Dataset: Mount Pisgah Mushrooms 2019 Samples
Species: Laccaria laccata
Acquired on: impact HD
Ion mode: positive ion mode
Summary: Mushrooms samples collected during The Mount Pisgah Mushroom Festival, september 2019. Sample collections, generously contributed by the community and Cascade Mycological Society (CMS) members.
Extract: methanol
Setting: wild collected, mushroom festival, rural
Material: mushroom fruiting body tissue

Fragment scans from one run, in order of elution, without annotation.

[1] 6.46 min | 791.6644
184.054=100% / 791.664=65% / 528.423=37% / 788.627=23% / 185.057=23% / 498.375=22% / 701.565=17% / 700.556=12% /
789.631=10% / 236.134=10% / 603.530=10% / 529.427=9% / 186.060=8% / 499.378=7% / 510.416=7% / 480.362=5% /
774.593=4% / 736.612=4% / 789.514=4% / 124.976=4% / 530.442=3% / 702.570=3% / 788.473=3% / 604.534=3% /
713.586=3% / 500.388=3%

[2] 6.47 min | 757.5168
184.054=100% / 575.503=18% / 599.502=8% / 671.526=7% / 576.508=5% / 673.540=4% / 185.056=4% / 672.531=4%

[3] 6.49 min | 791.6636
184.053=100% / 791.662=55% / 528.425=33% / 701.562=28% / 185.057=23% / 788.630=20% / 236.133=11% / 498.378=11% /
700.559=11% / 186.058=9% / 529.427=8% / 789.632=8% / 787.625=6% / 702.565=6% / 603.534=6% / 788.492=5% /
499.374=5% / 510.415=4% / 714.587=4% / 530.437=4% / 480.362=3%

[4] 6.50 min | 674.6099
674.609=100% / 329.287=64% / 575.498=48% / 301.252=38% / 232.192=24% / 576.506=18% / 330.285=14% / 577.502=9% /
112.084=8% / 302.252=8% / 672.598=7% / 84.052=7% / 672.494=7% / 319.254=6% / 671.490=6% / 591.419=5% /
123.092=5% / 233.194=4% / 95.056=4% / 98.956=4% / 327.269=4% / 184.049=4% / 287.237=4% / 365.103=4% /
181.064=3% / 256.193=3% / 601.513=3% / 384.331=3%

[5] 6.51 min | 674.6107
674.611=100% / 329.285=50% / 575.502=46% / 232.188=32% / 330.288=16% / 576.511=15% / 301.252=14% / 672.594=11% /
577.515=8% / 109.074=6% / 184.056=6% / 154.986=5% / 601.529=5% / 121.076=5% / 263.225=5% / 327.268=5% /
313.255=5% / 287.238=5% / 672.492=5% / 277.201=4% / 384.321=4% / 245.209=4% / 249.091=3% / 85.073=3% /
255.107=3% / 236.135=3% / 239.230=3% / 375.151=3%

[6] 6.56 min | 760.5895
184.054=100% / 502.407=21% / 575.503=12% / 498.377=9% / 760.595=8% / 236.134=8% / 185.058=6% / 671.522=6% /
576.504=6% / 599.505=6% / 503.414=4% / 484.397=4% / 600.505=3% / 758.592=3% / 500.391=3%

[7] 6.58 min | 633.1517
633.150=100% / 498.368=2% / 630.469=2% / 357.059=1% / 313.268=1% / 358.066=1% / 631.410=1% / 499.374=1% /
445.326=1% / 406.324=1% / 223.045=1% / 225.043=1% / 179.126=1% / 631.493=1%

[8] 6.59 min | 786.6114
184.054=100% / 786.618=12% / 699.555=10% / 185.057=6% / 700.558=6%

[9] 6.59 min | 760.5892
184.054=100% / 502.408=23% / 575.502=17% / 498.376=10% / 760.598=9% / 236.135=8% / 599.504=7% / 671.524=6% /
185.057=6% / 576.505=6% / 503.408=5% / 758.589=4% / 500.391=4% / 600.507=4% / 673.536=4% / 499.381=3%

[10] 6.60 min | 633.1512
633.151=100% / 236.135=5% / 284.994=3% / 498.380=3% / 631.434=2% / 301.045=2% / 373.088=2% / 184.964=2% /
357.061=2% / 474.374=2% / 225.047=2% / 531.412=2% / 356.061=2% / 238.129=2% / 309.130=2% / 631.489=2% /
184.869=1% / 268.986=1% / 300.045=1%

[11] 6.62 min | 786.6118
184.054=100% / 786.618=16% / 699.556=15% / 700.557=8% / 185.058=7%

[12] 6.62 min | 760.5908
184.054=100% / 502.407=20% / 575.501=14% / 498.377=10% / 760.599=10% / 576.505=8% / 599.503=8% / 671.525=7% /
185.057=7% / 236.134=6% / 758.591=5% / 503.412=5% / 600.507=5% / 484.398=3% / 500.391=3% / 673.540=3% /
672.529=3%

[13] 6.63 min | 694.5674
599.501=100% / 600.505=31% / 263.222=18% / 432.327=18% / 575.501=18% / 597.489=15% / 337.264=15% / 194.084=14% /
95.057=12% / 340.279=10% / 364.276=9% / 598.489=9% / 576.502=7% / 158.061=7% / 120.941=6% / 149.108=6% /
338.265=6% / 245.211=6% / 109.075=5% / 133.079=5% / 137.109=5% / 694.562=5% / 456.327=5% / 121.075=5% /
601.510=5% / 595.464=4% / 161.111=4% / 154.988=4%

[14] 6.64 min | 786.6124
184.054=100% / 786.617=16% / 699.557=15% / 700.561=8% / 185.057=7%

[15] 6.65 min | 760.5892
184.054=100% / 502.408=24% / 575.502=15% / 760.599=11% / 498.374=10% / 599.503=8% / 236.134=7% / 185.057=7% /
576.507=6% / 758.592=5% / 671.525=5% / 503.410=4% / 484.397=4% / 500.392=3% / 600.503=3% / 480.364=3%

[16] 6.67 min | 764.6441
764.644=100% / 502.408=33% / 184.054=26% / 236.134=13% / 498.376=12% / 503.410=10% / 185.059=5% / 484.397=5% /
500.392=5% / 499.381=4% / 480.362=4% / 191.984=4% / 762.626=3% / 761.598=3% / 576.501=3% / 577.513=2% /
504.413=2% / 485.402=2% / 575.503=2% / 501.395=1% / 144.077=1% / 578.519=1%

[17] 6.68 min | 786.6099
184.054=100% / 786.617=15% / 699.555=13% / 185.057=7% / 700.562=6%

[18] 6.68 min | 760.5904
184.054=100% / 502.407=21% / 575.502=19% / 498.377=10% / 760.595=9% / 576.507=9% / 599.506=7% / 236.134=6% /
671.526=6% / 185.057=6% / 503.411=5% / 600.506=5% / 500.390=4% / 480.363=4% / 499.381=3% / 758.591=3% /
577.513=3%

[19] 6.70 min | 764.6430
764.644=100% / 502.408=35% / 184.054=28% / 498.376=14% / 236.134=11% / 503.410=10% / 499.378=5% / 500.388=5% /
185.057=5% / 484.396=5% / 480.367=5% / 762.626=4% / 576.506=4% / 191.984=3% / 761.599=2% / 577.516=2% /
485.399=2% / 144.078=2% / 481.365=2% / 504.416=2% / 575.501=2% / 501.393=1% / 186.060=1% / 482.379=1%

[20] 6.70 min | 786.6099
184.054=100% / 786.615=12% / 699.556=11% / 185.057=7% / 700.560=6%

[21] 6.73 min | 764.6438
764.643=100% / 502.407=34% / 184.054=30% / 498.376=12% / 236.134=10% / 503.410=10% / 185.057=5% / 500.391=5% /
480.364=4% / 484.394=4% / 762.625=4% / 191.984=4% / 499.379=3% / 761.598=3% / 576.505=2% / 501.395=2% /
577.513=2% / 144.078=2% / 485.401=2% / 575.501=1% / 504.416=1% / 186.059=1%

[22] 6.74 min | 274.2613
274.260=100% / 256.249=21% / 106.059=8% / 70.032=6% / 254.235=6% / 155.064=5%

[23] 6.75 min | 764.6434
764.643=100% / 502.407=32% / 184.054=26% / 498.377=12% / 236.134=12% / 503.411=10% / 762.627=5% / 484.397=5% /
499.378=5% / 480.367=4% / 500.390=4% / 185.058=4% / 191.984=4% / 577.517=3% / 576.507=3% / 761.601=3% /
501.392=2% / 144.080=2% / 504.415=2% / 482.382=2% / 575.504=2% / 481.368=1% / 237.139=1% / 485.395=1%

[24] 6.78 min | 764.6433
764.643=100% / 502.407=35% / 184.054=26% / 498.376=12% / 236.134=12% / 503.411=11% / 500.391=6% / 484.397=5% /
499.379=5% / 185.058=4% / 480.364=4% / 191.984=4% / 576.508=4% / 762.622=3% / 761.603=3% / 144.079=2% /
504.415=2% / 237.138=2% / 577.518=2% / 481.365=2% / 482.381=2% / 501.393=1% / 485.397=1% / 200.109=1% /
575.505=1%

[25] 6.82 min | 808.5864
146.958=100% / 808.590=100% / 625.513=79% / 184.054=78% / 749.510=67% / 750.516=48% / 603.540=38% / 626.519=32% /
205.999=31% / 725.572=25% / 806.670=23% / 577.515=21% / 805.674=20% / 575.503=16% / 120.942=14% / 623.491=13% /
789.512=12% / 86.069=11% / 624.509=11% / 265.235=10% / 578.516=10% / 763.439=10% / 168.119=9% / 806.534=9% /
576.507=8% / 751.521=8% / 605.544=8% / 604.536=8%

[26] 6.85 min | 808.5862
184.053=100% / 808.587=86% / 146.959=85% / 625.517=71% / 749.511=59% / 750.515=40% / 626.517=33% / 206.001=29% /
603.533=26% / 168.118=21% / 806.666=18% / 725.573=16% / 577.517=15% / 721.473=14% / 544.410=13% / 86.067=13% /
806.531=12% / 467.256=12% / 575.498=11% / 806.589=10% / 623.501=10% / 751.514=10% / 805.682=10% / 601.521=9% /
578.522=9% / 726.583=9% / 624.497=8% / 627.523=8%

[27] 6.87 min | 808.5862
184.054=100% / 808.585=90% / 146.959=76% / 625.519=58% / 749.511=46% / 206.000=32% / 750.513=28% / 603.536=25% /
626.526=21% / 86.067=17% / 806.647=15% / 806.524=14% / 577.516=13% / 805.686=12% / 725.578=11% / 623.497=10% /
185.056=9% / 751.521=9% / 604.531=9% / 168.117=8% / 627.524=8% / 576.503=8% / 544.422=8% / 806.695=8% /
624.502=7% / 601.513=7% / 721.477=6% / 763.434=6%

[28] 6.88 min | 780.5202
184.054=100% / 206.001=60% / 575.503=23% / 597.486=21% / 778.661=17% / 207.981=15% / 120.940=15% / 695.465=14% /
146.960=12% / 723.501=9% / 599.499=9% / 778.580=9% / 777.574=9% / 598.487=8% / 699.549=8% / 576.503=7% /
780.519=7% / 601.522=7% / 86.066=6% / 696.462=5% / 600.496=5% / 724.487=5% / 577.520=5% / 207.003=4% /
777.643=4% / 239.225=4% / 578.522=3% / 515.413=3%

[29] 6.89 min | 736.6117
736.610=100% / 474.373=44% / 236.134=19% / 475.381=15% / 498.373=13% / 733.542=13% / 184.054=9% / 575.504=7% /
734.552=6% / 456.365=6% / 500.392=6% / 576.502=5% / 499.374=4% / 163.987=4% / 597.485=3% / 461.198=3% /
457.369=3% / 480.365=3% / 598.486=3% / 481.374=2% / 239.224=2% / 619.468=2% / 599.497=2% / 577.510=2% /
237.139=2% / 620.458=2% / 717.441=2% / 482.380=2%

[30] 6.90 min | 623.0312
623.032=100% / 540.004=89% / 558.013=34% / 477.985=27% / 475.989=18% / 393.965=14% / 455.979=13% / 331.945=11% /
415.968=9% / 413.974=8% / 541.004=8% / 351.953=7% / 289.934=6% / 559.011=5% / 333.938=5% / 290.917=4% /
291.930=4% / 391.967=4% / 478.983=4% / 353.949=4% / 269.923=4%

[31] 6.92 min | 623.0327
623.031=100% / 540.003=88% / 558.017=33% / 477.985=31% / 455.985=24% / 475.991=20% / 393.964=20% / 415.965=15% /
413.970=11% / 351.953=9% / 541.004=9% / 331.942=8% / 289.932=7% / 457.978=7% / 167.981=5% / 125.966=5%

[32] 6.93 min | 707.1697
707.169=100% / 357.062=3% / 674.610=2% / 705.478=2% / 446.342=2% / 704.485=2% / 705.574=1% / 208.102=1% /
495.253=1% / 355.060=1% / 359.018=1% / 134.958=1% / 301.046=1% / 281.041=1% / 358.061=1% / 300.052=1% /
224.043=1% / 223.053=1% / 575.492=1% / 371.091=1% / 329.285=1% / 286.994=1% / 285.998=1% / 356.061=1% /
467.365=1% / 571.472=1% / 266.990=1% / 613.480=1%

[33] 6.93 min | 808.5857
184.054=100% / 808.582=91% / 146.959=66% / 625.516=40% / 749.512=37% / 206.001=30% / 750.516=25% / 626.520=21% /
603.534=18% / 806.663=14% / 805.686=12% / 168.117=11% / 604.536=11% / 577.517=11% / 601.512=10% / 105.042=10% /
806.532=9% / 575.505=9% / 623.496=9% / 578.521=8% / 624.500=8% / 576.506=7% / 805.505=7% / 721.482=7% /
465.229=7% / 265.240=7% / 805.570=7% / 120.943=7%

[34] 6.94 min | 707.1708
707.171=100% / 356.055=4% / 705.519=4% / 446.341=4% / 674.610=3% / 447.348=2% / 225.043=2% / 357.054=2% /
359.024=2% / 495.264=2% / 470.346=2% / 285.995=2% / 551.317=2% / 607.380=2% / 474.381=2% / 507.403=2% /
286.993=2% / 208.098=1% / 73.015=1% / 437.189=1% / 224.049=1% / 355.060=1% / 299.056=1% / 575.494=1% /
365.090=1% / 284.996=1% / 705.452=1% / 343.005=1%

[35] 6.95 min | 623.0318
540.003=100% / 623.030=97% / 477.986=30% / 558.015=24% / 475.988=21% / 393.963=18% / 415.966=17% / 455.982=17% /
413.968=12% / 331.945=9% / 541.003=7% / 395.959=7% / 351.952=5% / 353.945=5% / 309.943=5% / 457.977=5% /
289.935=5% / 329.948=4% / 290.915=4%

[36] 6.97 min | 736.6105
736.612=100% / 474.375=52% / 236.135=22% / 619.471=17% / 498.377=16% / 575.500=13% / 475.379=13% / 184.054=11% /
597.486=9% / 717.446=9% / 120.941=7% / 733.546=7% / 456.365=6% / 163.988=6% / 480.365=5% / 500.394=5% /
499.380=4% / 620.473=4% / 461.200=4% / 576.509=4% / 237.136=4% / 481.371=4% / 598.490=4% / 718.452=4% /
734.548=3% / 637.480=3% / 144.078=3% / 303.222=3%

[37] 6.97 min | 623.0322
623.032=100% / 540.004=94% / 558.013=31% / 477.986=29% / 393.964=20% / 475.991=18% / 415.967=14% / 455.984=13% /
541.008=10% / 331.941=9% / 413.970=8% / 289.931=7% / 353.950=5% / 351.953=5% / 457.978=5% / 311.936=4% /
373.953=4%

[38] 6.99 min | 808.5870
184.053=100% / 808.586=80% / 146.960=68% / 625.516=55% / 749.510=38% / 206.002=37% / 603.535=26% / 750.516=25% /
626.520=20% / 806.677=19% / 805.668=16% / 577.516=14% / 168.119=14% / 623.511=13% / 86.066=12% / 725.574=12% /
365.097=12% / 806.532=10% / 207.981=10% / 722.480=10% / 601.520=9% / 120.938=9% / 805.573=8% / 568.420=8% /
576.509=8% / 605.545=7% / 604.531=7% / 726.579=7%

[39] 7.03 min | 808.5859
184.053=100% / 146.959=83% / 808.589=74% / 625.518=64% / 749.512=54% / 206.001=44% / 750.517=33% / 603.532=26% /
626.521=22% / 623.500=16% / 805.677=14% / 601.520=12% / 168.117=12% / 627.519=11% / 806.519=11% / 725.572=11% /
604.533=11% / 270.158=9% / 306.180=8% / 806.653=8% / 806.686=8% / 86.066=8% / 721.480=8% / 365.096=8% /
263.221=7% / 120.937=7% / 805.563=7% / 544.416=6%

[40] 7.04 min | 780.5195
184.054=100% / 206.001=60% / 597.484=23% / 575.502=22% / 120.941=20% / 695.461=16% / 207.980=15% / 598.490=12% /
778.658=12% / 599.500=11% / 780.527=10% / 696.462=9% / 601.520=9% / 600.504=7% / 576.512=7% / 146.959=6% /
577.505=5% / 723.501=5% / 778.574=5% / 86.032=5% / 777.571=4%

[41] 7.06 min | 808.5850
184.053=100% / 146.958=97% / 808.589=77% / 749.512=53% / 206.002=43% / 625.513=42% / 626.519=34% / 750.514=26% /
603.532=24% / 120.940=20% / 623.496=19% / 604.544=16% / 601.517=15% / 806.530=14% / 805.681=13% / 624.504=13% /
751.523=10% / 602.521=9% / 207.982=9% / 725.572=9% / 721.490=9% / 168.117=8% / 805.570=8% / 722.480=8% /
86.066=8% / 806.651=7% / 542.443=7% / 763.432=7%

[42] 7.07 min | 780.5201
184.054=100% / 206.000=76% / 597.484=27% / 120.940=20% / 575.510=19% / 695.466=17% / 778.654=16% / 576.504=15% /
601.514=14% / 207.979=12% / 598.485=11% / 780.526=9% / 599.497=9% / 777.577=9% / 146.958=8% / 207.002=7% /
577.515=7% / 723.496=7% / 696.465=7% / 778.583=6% / 181.066=5% / 239.224=5% / 185.057=4% / 759.596=4% /
600.509=4% / 760.608=4% / 758.590=4% / 263.219=3%

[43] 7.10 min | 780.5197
184.054=100% / 206.001=60% / 597.487=33% / 695.463=20% / 146.960=17% / 575.503=16% / 120.941=16% / 780.522=15% /
778.658=15% / 598.482=14% / 207.980=14% / 601.516=13% / 599.498=12% / 576.508=9% / 723.491=9% / 577.516=8% /
777.569=7% / 696.464=6% / 578.521=5% / 778.596=5% / 207.003=4% / 124.973=4% / 602.522=4% / 239.219=4% /
514.409=4% / 759.620=3% / 721.486=3% / 185.056=3%

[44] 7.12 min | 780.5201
184.054=100% / 206.002=75% / 575.504=23% / 597.486=22% / 120.941=18% / 778.656=16% / 207.982=14% / 599.500=13% /
576.504=12% / 598.487=12% / 146.957=11% / 695.462=11% / 601.519=10% / 780.519=8% / 696.473=8% / 777.586=6% /
577.516=6% / 723.493=5% / 602.525=4% / 86.032=4% / 778.580=4% / 207.003=4% / 263.225=3% / 697.486=3%

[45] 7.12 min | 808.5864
184.054=100% / 808.586=90% / 206.000=61% / 146.960=60% / 625.516=59% / 749.516=53% / 750.516=26% / 603.532=25% /
626.519=24% / 623.500=19% / 601.524=19% / 86.067=18% / 806.673=15% / 168.117=15% / 604.530=13% / 624.496=12% /
207.982=12% / 805.674=11% / 120.939=11% / 725.583=11% / 365.090=11% / 763.429=11% / 577.516=11% / 722.487=10% /
806.546=10% / 751.537=9% / 602.535=9% / 185.059=8%

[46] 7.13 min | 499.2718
499.273=100% / 236.132=31% / 212.220=16% / 408.412=15% / 184.867=7% / 240.257=7% / 497.271=7% / 283.247=6% /
90.946=6% / 496.500=6% / 209.063=5% / 230.232=5% / 235.110=5% / 85.998=5% / 187.017=5% / 277.179=4% /
445.362=4%

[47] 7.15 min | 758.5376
184.054=100% / 575.505=30% / 599.503=20% / 576.506=16% / 600.508=7% / 498.376=5% / 185.056=4% / 337.264=4% /
263.222=4% / 671.522=4% / 502.409=4% / 109.077=3%

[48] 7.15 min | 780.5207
184.054=100% / 206.001=74% / 597.485=25% / 575.506=22% / 207.980=21% / 778.659=20% / 120.940=19% / 695.461=16% /
780.518=15% / 576.502=13% / 599.505=10% / 598.487=9% / 146.959=8% / 601.517=8% / 696.465=8% / 723.502=6% /
777.565=6% / 602.533=4% / 499.272=4% / 305.235=4% / 207.005=4% / 239.224=4% / 500.395=3% / 309.125=3% /
86.069=3% / 185.057=3% / 309.160=3% / 577.508=3%

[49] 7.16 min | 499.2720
499.271=100% / 236.135=14% / 311.290=8% / 240.257=8% / 497.380=7% / 212.220=6% / 283.250=6% / 408.417=5% /
409.416=5% / 496.514=5% / 230.228=3% / 251.107=3% / 479.482=3% / 335.172=3%

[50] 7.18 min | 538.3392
282.266=100% / 365.158=60% / 499.270=57% / 309.096=40% / 283.270=39% / 253.030=38% / 500.274=29% / 256.252=28% /
299.296=21% / 281.282=20% / 311.285=19% / 119.059=13% / 421.220=13% / 147.093=11% / 284.284=11% / 209.060=7% /
383.164=7% / 124.997=7% / 475.323=7% / 95.056=6% / 277.090=6% / 338.130=6% / 366.163=6% / 82.917=6% /
535.322=6% / 132.075=6% / 422.228=6% / 105.043=5%

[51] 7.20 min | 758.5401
184.054=100% / 575.501=29% / 599.501=22% / 576.505=15% / 185.057=10% / 86.031=8% / 600.507=8% / 671.523=7% /
263.223=4% / 502.405=4% / 498.374=4% / 601.515=3% / 672.531=3%
